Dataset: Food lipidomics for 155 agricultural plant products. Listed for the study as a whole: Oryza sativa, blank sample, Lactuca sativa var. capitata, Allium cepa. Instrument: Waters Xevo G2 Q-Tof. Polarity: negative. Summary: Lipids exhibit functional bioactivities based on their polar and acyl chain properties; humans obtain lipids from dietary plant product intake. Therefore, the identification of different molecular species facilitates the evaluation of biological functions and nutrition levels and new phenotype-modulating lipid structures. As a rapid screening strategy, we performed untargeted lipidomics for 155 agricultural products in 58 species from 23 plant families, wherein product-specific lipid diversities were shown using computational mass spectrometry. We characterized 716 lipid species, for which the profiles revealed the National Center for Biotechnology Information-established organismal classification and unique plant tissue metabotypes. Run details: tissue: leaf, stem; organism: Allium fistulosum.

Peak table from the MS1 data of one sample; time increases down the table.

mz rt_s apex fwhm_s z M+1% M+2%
106.041 664 2.2e2 5 - - -
669.444 664 8.0e2 2 1 64 -
157.931 664 1.8e2 3 - - -
673.478 665 3.0e2 1 - - -
138.021 665 2.4e2 1 - - -
139.007 666 2.2e2 2 - - -
318.716 666 2.0e2 3 - - -
109.042 666 7.4e2 3 - - -
672.471 666 3.7e2 5 - - -
694.466 666 2.2e2 2 - - -
197.808 667 4.5e2 6 - - -
130.039 667 4.3e2 2 - - -
672.482 667 2.9e2 3 - - -
101.934 667 2.5e2 3 - - -
491.367 667 2.4e2 3 - - -
195.810 667 4.2e2 3 - - -
199.801 667 1.9e2 2 - - -
134.032 667 4.9e2 2 - - -
673.492 667 2.3e2 2 - - -
696.473 667 3.9e2 3 - - -
146.968 668 3.0e2 1 - - -
187.941 668 3.0e2 4 - - -
137.012 668 2.5e2 2 - - -
694.453 668 2.0e2 2 - - -
754.444 668 2.0e2 2 - - -
322.717 668 4.0e2 5 - - -
756.437 668 2.2e2 3 - - -
144.878 668 5.2e2 2 - - -
670.455 669 3.2e2 3 - - -
199.806 669 2.1e2 2 - - -
144.881 669 5.0e2 4 - - -
101.932 669 2.2e2 1 - - -
142.882 670 4.0e2 6 - - -
107.022 670 3.1e2 2 - - -
123.056 670 3.0e2 2 - - -
691.434 670 4.5e2 1 - - -
485.280 670 2.3e2 4 - - -
695.469 671 7.0e2 5 1 62 -
219.848 671 3.7e2 5 - - -
937.531 671 2.1e2 5 - - -
221.836 671 2.3e2 2 - - -
697.483 671 5.8e2 5 1 33 -
697.470 671 3.6e2 4 1 53 -
195.811 672 2.8e2 2 - - -
106.039 672 2.7e2 2 - - -
146.964 672 2.5e2 3 - - -
754.437 672 4.4e2 2 - - -
938.525 672 2.0e2 5 - - -
695.460 672 6.8e2 2 - - -
150.065 673 3.0e2 2 - - -
322.712 673 5.8e2 3 - - -
106.042 673 3.9e2 5 - - -
727.416 673 1.8e2 1 - - -
187.943 673 1.9e2 1 - - -
124.050 674 1.9e2 2 - - -
696.480 674 3.9e2 3 - - -
697.481 674 4.2e2 3 - - -
671.474 675 7.7e2 2 - - -
144.883 675 3.9e2 7 - - -
187.939 675 3.0e2 2 - - -
693.451 675 6.0e2 3 - - -
197.807 675 2.9e2 3 - - -
134.036 675 2.1e2 3 - - -
695.469 675 6.8e2 5 - - -
199.805 676 2.2e2 2 - - -
938.530 676 6.0e2 2 - - -
322.718 676 4.5e2 4 - - -
133.041 676 2.0e2 2 - - -
938.550 677 2.2e2 2 - - -
144.925 677 2.2e2 2 - - -
671.466 677 7.9e2 15 1 27 -
101.933 677 1.9e2 4 - - -
937.518 678 2.8e2 3 - - -
320.719 678 4.0e2 2 - - -
755.435 678 2.4e2 2 - - -
134.039 678 2.3e2 3 - - -
124.055 678 2.0e2 3 - - -
756.446 678 3.0e2 1 - - -
187.942 679 4.1e2 1 - - -
146.963 679 1.9e2 2 - - -
195.812 679 3.5e2 3 - - -
181.937 679 2.0e2 2 - - -
696.474 679 3.8e2 2 - - -
221.843 679 2.6e2 4 - - -
106.041 679 2.3e2 5 - - -
322.718 680 4.6e2 3 - - -
673.489 680 2.3e2 2 - - -
672.476 680 3.6e2 3 - - -
699.488 680 3.4e2 1 - - -
136.046 680 2.4e2 2 - - -
144.881 681 4.0e2 3 - - -
697.475 681 3.0e2 2 - - -
694.462 681 2.4e2 3 - - -
240.875 682 3.1e2 2 - - -
148.052 682 2.4e2 2 - - -
695.461 682 7.5e2 6 - - -
107.028 682 2.1e2 3 - - -
187.942 682 3.2e2 3 - - -
691.443 682 2.8e2 4 - - -
288.753 682 1.8e2 2 - - -
672.463 683 4.3e2 2 - - -
136.050 683 2.8e2 2 - - -
219.843 683 2.9e2 3 - - -
938.535 683 2.0e2 3 - - -
142.882 684 5.9e2 2 - - -
430.637 684 1.9e2 2 - - -
139.008 684 2.2e2 2 - - -
106.042 684 2.9e2 2 - - -
286.757 684 1.8e2 4 - - -
693.465 685 4.0e2 2 - - -
320.716 685 3.9e2 2 - - -
123.060 685 3.2e2 2 - - -
123.054 685 4.1e2 2 - - -
142.885 685 3.5e2 2 - - -
146.964 686 3.5e2 1 - - -
159.976 686 1.9e2 2 - - -
182.837 686 3.4e2 6 - - -
221.842 686 2.0e2 2 - - -
134.038 686 2.8e2 3 - - -
110.024 686 1.9e2 2 - - -
288.757 686 2.2e2 3 - - -
696.470 687 3.9e2 2 - - -
698.488 687 2.1e2 4 - - -
318.717 687 2.0e2 2 - - -
142.881 687 3.9e2 3 - - -
696.486 688 3.1e2 2 - - -
672.475 688 3.0e2 3 - - -
320.710 688 4.1e2 4 - - -
197.814 688 2.8e2 2 - - -
219.846 688 3.0e2 5 - - -
124.051 688 2.4e2 2 - - -
123.057 689 2.2e2 2 - - -
139.010 689 2.0e2 3 - - -
112.997 689 1.9e2 3 - - -
195.810 689 3.6e2 3 - - -
110.041 689 1.8e2 3 - - -
695.473 689 6.8e2 6 - - -
157.931 689 2.2e2 4 - - -
146.968 689 1.8e2 6 - - -
197.812 690 3.2e2 4 - - -
199.803 690 2.7e2 2 - - -
162.893 690 2.1e2 3 - - -
106.040 690 2.4e2 1 - - -
124.049 690 2.3e2 3 - - -
697.482 690 4.4e2 3 - - -
187.944 690 2.2e2 2 - - -
698.478 691 6.3e2 1 - - -
756.454 691 1.9e2 2 - - -
670.445 691 3.1e2 2 - - -
120.059 691 2.0e2 2 - - -
693.454 691 4.5e2 4 - - -
195.815 691 2.9e2 3 - - -
221.843 692 3.3e2 1 - - -
485.283 692 2.1e2 4 - - -
127.050 692 1.9e2 3 - - -
123.054 693 3.0e2 2 - - -
124.053 693 2.1e2 2 - - -
951.521 693 2.0e2 3 - - -
692.454 693 1.9e2 3 - - -
106.041 693 2.3e2 2 - - -
673.477 693 1.8e2 4 - - -
142.882 694 5.5e2 3 - - -
221.841 694 2.3e2 2 - - -
672.485 694 1.9e2 2 - - -
150.070 694 2.4e2 2 - - -
182.835 695 2.1e2 2 - - -
321.907 695 1.8e2 3 - - -
691.441 695 5.3e2 2 - - -
146.879 695 2.6e2 2 - - -
324.710 695 2.2e2 4 - - -
937.530 695 2.0e2 2 - - -
127.054 696 3.3e2 3 - - -
221.847 696 2.9e2 3 - - -
691.420 696 2.9e2 2 - - -
226.897 696 4.8e2 2 - - -
160.839 696 1.8e2 3 - - -
670.464 696 3.5e2 1 - - -
672.470 696 3.3e2 2 - - -
123.054 696 2.5e2 1 - - -
732.434 697 2.6e2 1 - - -
146.965 697 2.4e2 2 - - -
320.716 697 4.4e2 4 - - -
144.882 697 4.3e2 4 - - -
142.884 697 2.8e2 2 - - -
698.484 698 3.7e2 1 - - -
113.000 698 3.6e2 2 - - -
162.893 698 1.9e2 3 - - -
245.949 698 2.1e2 2 - - -
673.493 699 4.1e2 1 - - -
106.039 699 2.0e2 4 - - -
182.835 699 2.3e2 4 - - -
146.966 699 2.3e2 2 - - -
187.942 699 2.1e2 2 - - -
696.474 699 2.7e2 2 - - -
137.009 699 2.2e2 3 - - -
199.805 700 3.8e2 3 - - -
148.054 700 2.6e2 2 - - -
670.454 700 4.8e2 4 - - -
322.717 700 4.3e2 2 - - -
144.881 700 3.9e2 4 - - -
134.036 700 2.3e2 2 - - -
195.811 701 2.6e2 3 - - -
691.444 701 3.8e2 4 - - -
124.053 701 2.0e2 3 - - -
318.719 701 1.9e2 2 - - -
669.455 701 8.1e2 4 - - -
320.722 701 3.4e2 2 - - -
937.532 701 2.2e2 2 - - -
124.057 701 1.9e2 2 - - -
134.894 701 2.1e2 1 - - -
322.712 702 3.5e2 2 - - -
142.882 702 3.5e2 2 - - -
672.470 702 5.3e2 4 1 41 -
148.050 702 2.2e2 1 - - -
195.814 702 4.1e2 3 - - -
221.841 702 4.1e2 3 - - -
697.476 702 6.5e2 3 1 26 -
694.455 703 2.7e2 3 - - -
699.511 703 1.8e2 2 - - -
219.848 704 3.8e2 2 - - -
134.035 704 3.4e2 3 - - -
130.040 704 2.5e2 2 - - -
157.933 704 1.8e2 1 - - -
324.712 704 2.8e2 2 - - -
697.466 704 5.0e2 2 - - -
124.050 704 2.2e2 2 - - -
673.477 704 1.9e2 2 - - -
693.457 705 5.3e2 5 - - -
672.469 705 4.3e2 2 - - -
101.933 705 1.8e2 2 - - -
695.467 705 7.4e2 2 - - -
195.809 705 3.0e2 3 - - -
187.945 705 2.4e2 3 - - -
144.878 706 3.3e2 2 - - -
150.066 706 2.0e2 7 - - -
110.038 706 1.9e2 2 - - -
320.710 706 2.2e2 2 - - -
187.939 706 2.0e2 4 - - -
144.884 707 3.9e2 4 - - -
696.466 707 3.8e2 3 - - -
124.049 707 3.3e2 3 - - -
159.977 707 2.6e2 3 - - -
222.795 707 2.0e2 2 - - -
138.019 707 2.0e2 4 - - -
756.443 707 1.8e2 2 - - -
697.487 707 3.5e2 1 - - -
695.479 707 4.9e2 2 - - -
670.448 707 4.5e2 3 - - -
123.056 707 3.9e2 3 - - -
204.935 707 2.0e2 2 - - -
136.054 708 2.3e2 2 - - -
671.456 709 6.6e2 3 - - -
221.838 709 2.4e2 3 - - -
812.385 709 2.1e2 3 - - -
195.811 709 3.3e2 2 - - -
221.841 709 2.7e2 2 - - -
673.476 709 2.3e2 2 - - -
672.465 710 4.2e2 3 - - -
691.433 710 3.4e2 1 - - -
432.628 710 3.2e2 2 - - -
670.450 710 5.0e2 3 - - -
137.036 710 2.2e2 3 - - -
201.958 711 7.1e2 2 - - -
693.444 711 3.8e2 3 - - -
106.038 711 2.2e2 4 - - -
144.882 711 3.9e2 2 - - -
261.893 711 2.7e2 2 - - -
148.050 711 1.9e2 2 - - -
133.044 712 3.4e2 2 - - -
107.027 712 2.2e2 4 - - -
937.525 712 1.8e2 2 1 88 -
673.487 712 2.4e2 2 - - -
112.997 713 2.9e2 2 - - -
753.417 713 3.1e2 2 - - -
146.965 713 1.9e2 3 - - -
197.808 713 3.0e2 6 - - -
182.840 713 2.7e2 2 - - -
159.976 713 2.0e2 2 - - -
695.475 714 7.0e2 3 - - -
322.716 714 4.6e2 1 - - -
697.485 714 3.6e2 4 - - -
320.715 714 3.6e2 2 - - -
197.816 714 2.2e2 2 - - -
195.812 714 5.6e2 2 - - -
670.464 714 4.5e2 2 - - -
109.042 714 6.1e2 4 - - -
187.941 714 3.3e2 2 - - -
318.713 714 2.7e2 2 - - -
672.456 715 3.8e2 2 - - -
199.806 715 3.2e2 2 - - -
137.010 715 5.0e2 1 - - -
134.036 715 2.4e2 2 - - -
150.068 715 2.6e2 3 - - -
120.057 716 2.7e2 1 - - -
146.968 716 2.6e2 2 - - -
693.452 716 5.7e2 5 - - -
195.810 716 2.9e2 3 - - -
320.714 717 5.2e2 8 - - -
107.023 717 2.0e2 7 - - -
106.042 717 4.6e2 1 - - -
322.716 717 4.2e2 3 - - -
159.976 717 2.7e2 1 - - -
123.056 717 3.3e2 2 - - -
288.751 717 1.8e2 2 - - -
124.052 717 3.8e2 1 - - -
142.883 718 3.2e2 4 - - -
136.049 718 1.9e2 5 - - -
673.475 718 2.1e2 4 - - -
110.037 718 3.9e2 1 - - -
692.434 719 2.1e2 2 - - -
691.437 719 2.9e2 2 - - -
201.958 719 1.9e2 2 - - -
696.472 719 4.4e2 4 - - -
755.427 719 2.2e2 3 - - -
320.720 719 5.8e2 2 - - -
146.966 719 2.9e2 4 - - -
112.999 720 1.8e2 2 - - -
157.932 720 2.7e2 3 - - -
159.895 720 2.3e2 3 - - -
148.053 720 2.2e2 2 - - -
134.032 720 4.5e2 2 - - -
219.843 720 4.4e2 2 - - -
125.034 721 2.0e2 3 - - -
134.894 721 2.1e2 3 - - -
146.881 721 1.9e2 3 - - -
120.058 722 2.5e2 3 - - -
951.528 722 2.2e2 3 - - -
187.943 722 2.8e2 6 - - -
322.712 722 5.4e2 3 - - -
130.043 722 1.9e2 2 - - -
106.042 723 3.2e2 2 - - -
937.536 723 2.3e2 2 1 37 -
187.938 723 2.8e2 2 - - -
127.050 724 2.1e2 3 - - -
146.881 724 3.4e2 1 - - -
485.279 724 2.6e2 2 - - -
134.894 724 2.2e2 3 - - -
691.436 724 3.6e2 3 - - -
670.450 725 5.9e2 2 - - -
157.931 725 2.0e2 2 - - -
106.038 725 2.0e2 3 - - -
288.756 725 1.8e2 4 - - -
127.052 726 2.2e2 2 - - -
119.946 726 4.4e2 2 - - -
123.057 726 3.2e2 3 - - -
673.481 726 2.0e2 2 - - -
322.716 726 6.3e2 4 - - -
219.851 726 3.5e2 1 - - -
320.718 727 3.7e2 1 - - -
694.451 727 3.0e2 2 - - -
146.968 727 2.4e2 2 - - -
695.467 727 7.2e2 9 - - -
672.476 728 4.4e2 3 - - -
221.843 728 3.4e2 4 - - -
756.430 728 1.8e2 3 - - -
691.433 729 5.6e2 1 1 36 -
938.540 729 2.8e2 2 - - -
219.835 729 3.3e2 3 - - -
142.880 730 3.2e2 2 - - -
937.546 730 2.3e2 4 - - -
320.716 730 3.9e2 3 - - -
187.947 730 2.6e2 4 - - -
124.053 730 2.2e2 4 - - -
146.963 730 1.9e2 3 - - -
125.036 731 1.9e2 2 - - -
137.039 731 1.8e2 2 - - -
670.462 731 4.5e2 2 - - -
756.437 731 2.5e2 1 - - -
144.886 731 2.4e2 3 - - -
697.481 732 4.8e2 4 - - -
159.976 732 2.4e2 4 - - -
142.884 732 6.2e2 3 - - -
134.039 732 2.5e2 2 - - -
182.835 732 2.1e2 2 - - -
136.051 732 1.8e2 3 - - -
106.040 732 3.3e2 2 - - -
197.814 732 4.2e2 2 - - -
219.847 732 2.7e2 1 - - -
157.934 733 1.9e2 3 - - -
696.477 733 2.1e2 3 - - -
162.843 733 2.9e2 2 - - -
195.811 734 3.7e2 2 - - -
187.936 734 2.4e2 2 - - -
123.058 734 2.5e2 4 - - -
124.049 734 2.3e2 2 - - -
146.964 734 2.1e2 2 - - -
937.517 734 1.8e2 3 - - -
226.899 735 3.7e2 1 - - -
221.849 735 2.6e2 2 - - -
106.044 735 1.9e2 2 - - -
219.846 735 3.1e2 1 - - -
320.720 736 7.4e2 2 - - -
672.478 736 4.5e2 2 - - -
197.812 736 3.0e2 3 - - -
137.036 736 2.8e2 1 - - -
670.454 736 5.3e2 2 - - -
697.494 736 5.0e2 5 - - -
691.430 736 3.2e2 5 - - -
146.972 736 2.3e2 3 - - -
127.055 737 2.4e2 3 - - -
